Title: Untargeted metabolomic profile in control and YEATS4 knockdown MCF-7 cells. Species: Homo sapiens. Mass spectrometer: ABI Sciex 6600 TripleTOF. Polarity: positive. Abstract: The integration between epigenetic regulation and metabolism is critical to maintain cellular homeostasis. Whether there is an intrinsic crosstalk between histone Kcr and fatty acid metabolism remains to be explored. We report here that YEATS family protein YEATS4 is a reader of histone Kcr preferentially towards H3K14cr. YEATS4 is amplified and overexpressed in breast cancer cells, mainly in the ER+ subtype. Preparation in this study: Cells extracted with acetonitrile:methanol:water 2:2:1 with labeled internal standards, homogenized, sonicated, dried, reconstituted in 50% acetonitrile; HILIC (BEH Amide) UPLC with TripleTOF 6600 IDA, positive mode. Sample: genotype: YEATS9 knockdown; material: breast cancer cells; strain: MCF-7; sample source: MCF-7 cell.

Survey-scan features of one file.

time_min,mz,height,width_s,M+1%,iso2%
2.91,446.073,1.6e3,11,-,-
2.91,836.579,1.5e3,20,-,-
2.91,552.080,1.5e3,8,-,-
2.93,400.297,5.1e3,3,27,-
2.93,416.354,2.3e3,7,-,-
2.93,598.322,1.8e3,3,-,-
2.94,493.396,3.7e3,4,-,-
2.94,487.125,3.6e3,4,-,-
2.94,547.494,2.6e3,4,40,-
2.95,124.090,1.3e4,11,6,-
2.95,109.062,8.5e3,3,-,-
2.95,546.306,3.3e3,6,-,-
2.95,464.330,2.3e3,10,-,-
2.95,98.074,1.7e3,11,-,-
2.97,126.025,1.3e4,3,-,-
2.97,164.062,3.9e3,4,-,-
2.97,74.932,2.7e3,12,-,-
2.97,121.043,2.4e3,2,-,-
2.97,472.115,2.2e3,6,-,-
2.97,176.043,2.0e3,3,-,-
2.97,128.075,1.5e3,2,-,-
2.98,575.526,7.3e3,7,31,-
2.98,462.314,5.8e3,5,35,-
2.98,518.278,5.0e3,3,-,-
2.98,312.142,4.8e3,3,-,-
2.98,224.075,4.3e3,16,11,-
2.98,491.380,4.2e3,4,24,-
2.98,577.540,3.4e3,7,-,-
2.98,289.168,3.3e3,3,-,-
2.98,180.094,3.1e3,3,-,-
2.98,576.527,3.0e3,8,-,-
2.98,450.314,2.8e3,7,-,-
2.98,245.104,2.2e3,4,-,-
2.98,223.052,2.2e3,4,-,-
2.98,318.312,1.8e3,8,29,-
2.98,959.650,1.8e3,2,47,-
2.98,576.236,1.4e3,3,-,-
2.99,490.311,1.1e4,2,-,-
2.99,266.098,9.8e3,7,10,-
2.99,478.312,8.0e3,3,27,-
2.99,208.140,4.9e3,3,-,-
2.99,144.106,4.2e3,3,-,-
2.99,316.296,3.2e3,3,-,-
2.99,190.114,2.6e3,2,-,-
2.99,228.063,1.6e3,3,-,-
3.00,466.312,7.2e3,7,29,-
3.00,549.511,5.2e3,3,35,13
3.00,304.141,2.9e3,3,20,-
3.00,760.544,1.6e3,13,46,-
3.01,476.293,8.4e3,3,26,-
3.01,436.299,5.7e3,3,23,-
3.01,492.258,4.3e3,3,-,-
3.01,217.114,2.7e3,26,-,-
3.01,313.285,2.2e3,10,24,-
3.02,247.153,1.3e4,4,13,2
3.02,167.087,6.4e3,25,-,-
3.02,188.077,4.3e3,5,-,-
3.02,145.080,3.6e3,17,-,-
3.02,388.321,3.4e3,5,24,-
3.02,210.141,2.4e3,9,-,-
3.02,386.305,2.3e3,6,30,-
3.03,218.100,4.2e3,15,-,-
3.03,474.278,3.8e3,5,21,-
3.03,83.012,2.8e3,45,-,-
3.03,174.108,2.4e3,18,-,-
3.03,112.054,2.1e3,5,-,-
3.03,434.284,2.1e3,6,24,-
3.03,490.245,2.1e3,3,-,-
3.03,263.106,1.4e3,37,29,-
3.04,440.294,2.2e3,7,29,-
3.05,288.228,1.2e4,5,17,-
3.05,130.069,4.5e3,8,-,-
3.05,298.126,4.4e3,3,17,-
3.05,166.078,3.1e3,4,-,-
3.05,293.065,2.8e3,4,-,-
3.05,152.061,2.3e3,3,-,-
3.07,320.109,2.7e3,4,17,-
3.07,336.083,1.4e3,4,-,-
3.08,231.179,1.0e4,6,13,-
3.08,426.278,9.0e3,6,18,-
3.09,144.070,1.2e4,4,-,-
3.09,150.060,7.9e3,25,10,-
3.09,192.075,4.8e3,4,-,-
3.09,230.024,4.2e3,3,-,-
3.09,146.067,3.0e3,4,-,-
3.09,236.041,2.5e3,4,-,-
3.09,281.160,2.1e3,4,19,-
3.09,133.036,1.7e3,4,-,-
3.09,271.052,1.5e3,3,-,-
3.10,148.048,5.1e3,5,-,-
3.13,286.211,2.2e3,4,18,-
3.13,254.127,2.0e3,5,21,-
3.13,168.071,1.5e3,25,-,-
3.14,152.076,3.9e3,4,11,-
3.14,249.136,3.5e3,4,12,-
3.14,295.177,2.3e3,5,24,-
3.15,360.289,3.1e3,4,20,-
3.16,358.273,2.6e3,4,24,-
3.17,262.991,3.1e3,23,-,-
3.17,208.177,2.0e3,24,-,-
